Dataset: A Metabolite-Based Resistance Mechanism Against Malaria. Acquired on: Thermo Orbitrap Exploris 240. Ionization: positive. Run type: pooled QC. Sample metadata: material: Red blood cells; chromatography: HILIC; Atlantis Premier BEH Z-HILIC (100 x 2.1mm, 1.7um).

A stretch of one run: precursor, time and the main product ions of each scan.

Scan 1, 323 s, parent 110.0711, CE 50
m/z 110.071 | 100; 89.185 | 79.

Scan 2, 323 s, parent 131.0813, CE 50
m/z 86.096 | 100; 44.050 | 20; 88.076 | 15; 94.096 | 11.

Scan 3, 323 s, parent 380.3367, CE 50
m/z 349.075 | 100; 348.021 | 88; 56.656 | 88.

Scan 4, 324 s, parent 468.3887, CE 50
m/z 284.077 | 100; 52.216 | 91; 148.985 | 87.

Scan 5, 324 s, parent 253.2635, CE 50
m/z 253.265 | 100; 56.987 | 24; 218.744 | 23.

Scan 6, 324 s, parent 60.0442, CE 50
m/z 60.044 | 100; 43.018 | 35; 42.034 | 1.

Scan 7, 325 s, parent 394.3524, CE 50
m/z 394.348 | 100; 351.691 | 64; 271.793 | 62; 80.100 | 59.

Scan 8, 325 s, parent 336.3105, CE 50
m/z 146.759 | 100; 95.011 | 93; 65.152 | 92; 74.785 | 81.

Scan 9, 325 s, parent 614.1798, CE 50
m/z 614.182 | 100; 555.169 | 70; 496.156 | 63; 495.146 | 44; 400.708 | 19; 464.079 | 18; 277.830 | 18; 83.908 | 18; 403.976 | 18; 593.540 | 17.

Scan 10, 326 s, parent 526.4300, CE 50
m/z 81.784 | 100; 110.248 | 97; 94.660 | 96; 120.569 | 92; 164.256 | 90; 326.498 | 80.

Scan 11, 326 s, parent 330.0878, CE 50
m/z 55.621 | 100; 73.224 | 91; 50.308 | 91; 73.228 | 91; 59.482 | 86; 56.554 | 78; 216.765 | 76.

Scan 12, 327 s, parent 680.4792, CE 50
m/z 521.304 | 100; 81.692 | 90; 71.918 | 90.

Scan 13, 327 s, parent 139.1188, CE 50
m/z 92.110 | 100; 74.087 | 12; 47.053 | 7; 139.121 | 7.

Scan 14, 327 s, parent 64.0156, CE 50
m/z 52.674 | 100.

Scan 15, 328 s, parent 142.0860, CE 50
m/z 142.086 | 100; 97.076 | 22.

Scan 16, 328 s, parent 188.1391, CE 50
m/z 55.518 | 100; 165.912 | 87; 123.801 | 70; 46.823 | 70; 43.287 | 68; 46.408 | 67.

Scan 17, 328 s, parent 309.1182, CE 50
m/z 122.072 | 100; 59.049 | 91; 249.858 | 33; 100.087 | 33; 223.858 | 33; 215.153 | 32; 112.987 | 29; 92.018 | 27.

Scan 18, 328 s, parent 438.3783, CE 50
m/z 57.622 | 100; 211.951 | 97; 68.782 | 91; 63.234 | 85; 80.167 | 82.

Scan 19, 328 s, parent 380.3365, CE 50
m/z 181.413 | 100; 52.804 | 93; 137.283 | 86; 109.190 | 86.

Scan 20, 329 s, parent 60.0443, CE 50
m/z 60.044 | 100; 43.018 | 34.

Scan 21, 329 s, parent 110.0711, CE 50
m/z 110.071 | 100; 65.139 | 16; 82.784 | 16; 84.508 | 14.

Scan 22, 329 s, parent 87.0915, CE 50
m/z 70.073 | 100; 44.049 | 71; 42.042 | 33; 49.960 | 29; 87.092 | 27; 72.034 | 25.

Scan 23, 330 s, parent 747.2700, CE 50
m/z 616.177 | 100; 557.161 | 63; 498.150 | 51; 497.143 | 33; 483.126 | 14; 590.648 | 9; 317.733 | 7; 424.355 | 7; 526.763 | 7; 605.038 | 7.

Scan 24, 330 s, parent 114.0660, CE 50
m/z 44.049 | 100; 114.066 | 80; 87.030 | 8; 78.878 | 7.

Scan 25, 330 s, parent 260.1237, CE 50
m/z 60.081 | 100; 228.099 | 40; 59.073 | 32; 67.061 | 31.

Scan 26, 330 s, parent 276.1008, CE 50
m/z 200.086 | 100; 185.061 | 33; 118.672 | 28; 56.440 | 28; 121.948 | 27; 226.472 | 25.

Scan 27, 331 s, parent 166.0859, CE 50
m/z 120.081 | 100; 166.084 | 54; 103.054 | 12; 108.076 | 9.

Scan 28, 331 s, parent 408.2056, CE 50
m/z 122.071 | 100; 131.043 | 92; 62.283 | 82; 94.362 | 73.

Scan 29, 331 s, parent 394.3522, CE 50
m/z 302.919 | 100; 161.228 | 80; 110.048 | 80; 69.284 | 73; 76.241 | 70; 176.271 | 68; 110.809 | 64.

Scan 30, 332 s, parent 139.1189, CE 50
m/z 92.110 | 100; 74.087 | 14; 47.053 | 9; 139.120 | 5.

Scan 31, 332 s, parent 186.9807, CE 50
m/z 132.080 | 100; 165.205 | 89; 137.009 | 84; 168.183 | 80.

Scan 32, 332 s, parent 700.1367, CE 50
m/z 174.108 | 100; 212.653 | 98; 425.363 | 94; 95.439 | 92; 92.736 | 91; 272.488 | 82.

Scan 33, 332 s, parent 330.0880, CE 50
m/z 185.084 | 100; 102.907 | 99; 124.618 | 96; 133.340 | 88.

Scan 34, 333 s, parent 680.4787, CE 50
m/z 643.147 | 100; 629.392 | 94; 87.049 | 88; 531.244 | 85.

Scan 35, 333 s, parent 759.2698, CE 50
m/z 616.175 | 100; 557.164 | 62; 498.150 | 33; 497.142 | 31; 91.124 | 12; 490.324 | 11; 116.844 | 11; 250.083 | 10; 584.838 | 10.

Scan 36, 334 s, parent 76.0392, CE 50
m/z 76.039 | 100; 76.075 | 34.

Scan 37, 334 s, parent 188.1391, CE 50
m/z 109.302 | 100; 46.448 | 90; 43.733 | 82.

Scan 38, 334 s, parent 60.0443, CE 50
m/z 60.044 | 100; 43.018 | 35; 42.034 | 2.

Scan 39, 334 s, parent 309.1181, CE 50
m/z 122.072 | 100; 59.049 | 61; 166.083 | 46; 298.812 | 30.

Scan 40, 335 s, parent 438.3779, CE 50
m/z 89.060 | 100; 346.257 | 82; 159.604 | 79; 111.225 | 79; 57.365 | 75; 114.090 | 75.

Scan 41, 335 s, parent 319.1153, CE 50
m/z 72.548 | 100; 121.836 | 92; 76.508 | 85; 116.876 | 84; 50.598 | 82; 79.917 | 78.

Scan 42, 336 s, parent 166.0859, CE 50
m/z 120.081 | 100; 166.083 | 93; 89.683 | 17; 46.691 | 16; 133.917 | 14; 80.557 | 13; 150.768 | 13.

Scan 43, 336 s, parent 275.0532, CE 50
m/z 96.106 | 100; 194.033 | 94; 126.948 | 74; 220.125 | 74; 156.012 | 70.

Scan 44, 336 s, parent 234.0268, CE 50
m/z 75.871 | 100; 70.236 | 100; 91.092 | 94.

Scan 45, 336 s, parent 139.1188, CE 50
m/z 92.110 | 100; 74.087 | 16; 47.053 | 9; 139.119 | 5.

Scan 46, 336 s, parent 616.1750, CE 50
m/z 616.176 | 100; 498.150 | 77; 557.162 | 74; 497.141 | 49; 483.126 | 16; 482.116 | 11; 468.105 | 4.

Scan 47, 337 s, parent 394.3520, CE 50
m/z 120.434 | 100; 52.555 | 96; 70.408 | 90.

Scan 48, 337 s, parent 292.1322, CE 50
m/z 60.081 | 100; 173.058 | 79; 205.128 | 78; 145.172 | 75.

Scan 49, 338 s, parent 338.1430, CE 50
m/z 338.148 | 100; 175.430 | 67; 100.201 | 65; 81.422 | 61; 146.451 | 60; 117.408 | 55; 107.542 | 54.

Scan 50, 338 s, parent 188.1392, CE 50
m/z 45.405 | 100; 91.493 | 97; 55.265 | 93; 45.408 | 91.

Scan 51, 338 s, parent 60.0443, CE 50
m/z 60.044 | 100; 43.018 | 37; 42.034 | 2.

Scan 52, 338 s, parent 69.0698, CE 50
m/z 41.038 | 100; 69.070 | 31.

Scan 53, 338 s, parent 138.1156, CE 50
m/z 91.107 | 100; 92.110 | 58; 91.113 | 22; 73.083 | 18; 74.086 | 10; 47.053 | 9; 103.921 | 8.

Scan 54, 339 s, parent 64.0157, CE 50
m/z 49.702 | 100; 60.167 | 88; 61.261 | 87.

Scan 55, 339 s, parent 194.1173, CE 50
m/z 135.044 | 100; 194.118 | 69; 58.065 | 49; 107.049 | 44; 135.065 | 41.

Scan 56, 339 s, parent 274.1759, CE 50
m/z 193.982 | 100; 157.342 | 84; 230.133 | 75.

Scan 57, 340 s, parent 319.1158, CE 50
m/z 142.016 | 100; 154.351 | 80; 143.848 | 67; 105.071 | 65.

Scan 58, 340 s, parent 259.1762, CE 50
m/z 144.102 | 100; 218.551 | 58; 159.097 | 54; 160.453 | 53; 68.686 | 49; 50.316 | 47.

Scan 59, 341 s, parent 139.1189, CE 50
m/z 92.110 | 100; 74.087 | 14; 47.053 | 9; 139.119 | 4.

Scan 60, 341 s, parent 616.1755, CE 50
m/z 616.176 | 100; 498.150 | 90; 557.163 | 80; 497.142 | 56; 483.127 | 18; 482.116 | 11; 468.104 | 7; 496.136 | 5; 467.096 | 4; 498.056 | 4.

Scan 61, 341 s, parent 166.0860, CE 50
m/z 166.084 | 100; 120.081 | 81; 103.055 | 13; 43.019 | 11; 44.925 | 10.

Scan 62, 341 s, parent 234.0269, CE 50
m/z 131.000 | 100; 74.378 | 96; 116.473 | 94; 146.939 | 88; 59.775 | 86; 72.010 | 84; 134.817 | 80; 137.287 | 74.

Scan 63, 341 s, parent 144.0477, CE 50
m/z 58.065 | 100; 84.081 | 72; 102.055 | 11; 72.081 | 6.

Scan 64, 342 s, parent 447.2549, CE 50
m/z 84.116 | 100; 226.113 | 99.

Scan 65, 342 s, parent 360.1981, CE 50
m/z 91.054 | 100; 124.854 | 46; 219.127 | 43; 94.911 | 41.

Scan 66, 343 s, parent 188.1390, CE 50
m/z 54.201 | 100; 47.824 | 93; 87.634 | 87.

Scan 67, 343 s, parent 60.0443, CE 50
m/z 60.044 | 100; 43.018 | 37; 42.034 | 2.

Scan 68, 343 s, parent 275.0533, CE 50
m/z 143.265 | 100; 179.111 | 94; 102.003 | 94; 67.664 | 94; 62.344 | 93; 51.472 | 89; 109.370 | 87.

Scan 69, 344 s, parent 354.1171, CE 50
m/z 354.115 | 100; 169.098 | 52; 221.616 | 50; 236.902 | 48; 191.579 | 42; 134.726 | 42; 126.727 | 40.

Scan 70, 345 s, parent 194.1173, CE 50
m/z 135.044 | 100; 194.118 | 89; 58.065 | 63; 107.049 | 40; 122.019 | 27.

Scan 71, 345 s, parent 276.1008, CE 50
m/z 201.089 | 100; 52.151 | 70; 115.954 | 70; 125.732 | 67; 102.535 | 66; 76.413 | 65; 134.509 | 65; 118.938 | 64.

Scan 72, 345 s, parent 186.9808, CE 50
m/z 119.976 | 100; 42.364 | 86; 143.340 | 79.

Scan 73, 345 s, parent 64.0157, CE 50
m/z 54.931 | 100; 44.119 | 99; 43.701 | 99; 41.815 | 93; 56.844 | 93; 52.453 | 88; 47.921 | 88; 42.735 | 87; 55.384 | 86; 44.896 | 85.

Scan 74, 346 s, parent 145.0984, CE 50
m/z 58.065 | 100; 85.084 | 81; 59.068 | 74; 84.081 | 31.

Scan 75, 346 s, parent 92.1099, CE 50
m/z 92.110 | 100; 47.053 | 87; 74.087 | 65; 44.049 | 34.

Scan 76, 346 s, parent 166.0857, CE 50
m/z 166.084 | 100; 120.081 | 48; 89.535 | 10; 57.729 | 10; 94.340 | 9; 50.868 | 9; 140.104 | 9; 141.241 | 8; 48.465 | 8; 41.205 | 8.

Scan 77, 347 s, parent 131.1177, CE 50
m/z 131.118 | 100; 86.096 | 93; 88.075 | 22.

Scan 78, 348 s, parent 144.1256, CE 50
m/z 58.065 | 100; 84.081 | 74; 144.125 | 15; 102.055 | 11.

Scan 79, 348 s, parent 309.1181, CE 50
m/z 59.049 | 100; 122.071 | 86; 166.084 | 65; 107.998 | 59.

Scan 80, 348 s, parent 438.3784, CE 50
m/z 89.060 | 100; 66.689 | 76; 63.552 | 75; 265.137 | 72; 53.830 | 69; 106.117 | 64; 110.344 | 63; 216.372 | 63.

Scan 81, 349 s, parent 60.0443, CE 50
m/z 60.044 | 100; 43.018 | 37; 42.034 | 2.

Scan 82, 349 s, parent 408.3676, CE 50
m/z 122.071 | 100; 144.101 | 55; 372.288 | 52; 117.881 | 51; 406.474 | 48; 265.013 | 47; 68.098 | 44.

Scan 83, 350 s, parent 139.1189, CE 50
m/z 92.110 | 100; 139.123 | 43; 47.053 | 14; 74.087 | 10; 121.040 | 7; 46.038 | 6; 63.010 | 5.

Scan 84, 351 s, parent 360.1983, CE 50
m/z 91.054 | 100; 58.065 | 61; 53.892 | 43; 149.118 | 42; 303.894 | 40; 275.877 | 38.

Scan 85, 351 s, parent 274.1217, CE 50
m/z 139.033 | 100; 55.827 | 86; 136.482 | 82; 53.133 | 72; 56.140 | 72; 191.488 | 68; 215.780 | 67; 79.076 | 65; 160.457 | 60.

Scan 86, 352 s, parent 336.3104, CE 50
m/z 156.460 | 100; 310.817 | 97; 324.931 | 93; 60.659 | 75; 60.122 | 75.

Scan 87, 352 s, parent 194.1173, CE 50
m/z 135.044 | 100; 194.117 | 78; 58.065 | 29; 107.049 | 18; 188.238 | 11.

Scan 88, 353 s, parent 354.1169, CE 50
m/z 354.119 | 100; 251.893 | 58; 190.311 | 53; 127.381 | 53; 203.473 | 52; 116.671 | 50; 59.590 | 49; 244.284 | 44; 62.106 | 44; 53.835 | 42.

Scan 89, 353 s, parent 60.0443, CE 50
m/z 60.044 | 100; 43.018 | 33; 42.034 | 2.

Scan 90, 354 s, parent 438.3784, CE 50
m/z 89.060 | 100; 362.140 | 96; 346.285 | 84; 339.876 | 79.

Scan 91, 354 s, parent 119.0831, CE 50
m/z 60.076 | 100; 59.073 | 70; 59.069 | 52; 58.065 | 30.

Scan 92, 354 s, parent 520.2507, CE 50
m/z 84.388 | 100; 105.681 | 100; 215.785 | 98; 182.959 | 94; 509.630 | 91; 211.471 | 90; 184.159 | 89; 94.812 | 85.

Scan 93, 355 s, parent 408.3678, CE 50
m/z 91.479 | 100; 165.080 | 89; 275.247 | 89; 64.377 | 79; 177.199 | 75.

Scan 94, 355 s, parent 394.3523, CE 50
m/z 52.462 | 100; 86.187 | 98; 351.183 | 92.

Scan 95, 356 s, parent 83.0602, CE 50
m/z 42.034 | 100; 83.060 | 23.

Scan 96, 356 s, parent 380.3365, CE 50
m/z 52.188 | 100; 72.771 | 97; 142.409 | 96; 240.226 | 93; 108.609 | 92; 60.158 | 85; 184.165 | 83; 87.849 | 83.

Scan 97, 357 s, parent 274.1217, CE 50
m/z 156.993 | 100; 141.049 | 96; 84.955 | 94; 184.238 | 92; 68.085 | 91; 222.159 | 81.

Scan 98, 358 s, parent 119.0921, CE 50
m/z 119.090 | 100; 60.076 | 14; 59.073 | 10; 59.069 | 6; 58.065 | 5.

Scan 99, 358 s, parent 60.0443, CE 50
m/z 60.044 | 100; 43.018 | 34; 42.034 | 2.

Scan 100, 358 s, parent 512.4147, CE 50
m/z 229.974 | 100; 54.639 | 96.

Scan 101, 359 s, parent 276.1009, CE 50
m/z 200.083 | 100; 93.874 | 77; 261.145 | 77; 261.825 | 72.

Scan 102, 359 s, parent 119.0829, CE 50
m/z 60.076 | 100; 59.073 | 75; 59.069 | 43; 58.065 | 32; 60.070 | 15.

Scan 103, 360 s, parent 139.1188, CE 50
m/z 92.110 | 100; 121.040 | 16; 94.086 | 14; 67.056 | 13; 98.097 | 13; 78.068 | 12.

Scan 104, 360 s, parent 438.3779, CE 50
m/z 89.060 | 100; 84.980 | 75; 118.039 | 71; 111.992 | 64.

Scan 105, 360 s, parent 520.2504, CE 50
m/z 458.876 | 100; 90.102 | 97; 69.586 | 95; 260.898 | 92; 125.463 | 88.

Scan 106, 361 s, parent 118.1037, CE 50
m/z 59.073 | 100; 58.065 | 46.

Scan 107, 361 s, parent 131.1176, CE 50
m/z 131.118 | 100; 101.608 | 14; 91.881 | 13; 41.499 | 13.

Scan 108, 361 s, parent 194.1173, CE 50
m/z 135.044 | 100; 194.117 | 55; 58.065 | 34; 107.049 | 20.

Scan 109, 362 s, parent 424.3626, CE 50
m/z 94.365 | 100; 50.787 | 98; 123.177 | 97; 72.483 | 95; 197.134 | 92; 284.778 | 84; 335.105 | 81.

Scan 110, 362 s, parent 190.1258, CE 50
m/z 73.977 | 100; 111.323 | 96; 50.556 | 94; 55.637 | 89; 107.418 | 84; 49.751 | 83; 75.148 | 82.

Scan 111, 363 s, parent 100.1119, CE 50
m/z 100.112 | 100; 100.076 | 28.

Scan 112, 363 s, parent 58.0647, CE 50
m/z 43.018 | 100; 42.034 | 5.

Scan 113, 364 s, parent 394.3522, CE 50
m/z 92.135 | 100; 248.240 | 83.

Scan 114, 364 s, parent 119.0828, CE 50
m/z 60.076 | 100; 59.073 | 68; 59.069 | 43; 58.065 | 31; 60.071 | 13.

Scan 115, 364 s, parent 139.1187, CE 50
m/z 92.110 | 100; 119.997 | 18; 51.616 | 18; 44.640 | 15; 55.177 | 15.

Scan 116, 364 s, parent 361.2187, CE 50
m/z 160.344 | 100; 99.588 | 90; 313.954 | 88; 61.766 | 87; 256.457 | 78; 62.393 | 75.

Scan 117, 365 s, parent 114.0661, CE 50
m/z 114.066 | 100; 44.049 | 74.

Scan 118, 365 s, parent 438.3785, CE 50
m/z 89.060 | 100; 234.140 | 92; 177.952 | 87; 273.708 | 84.
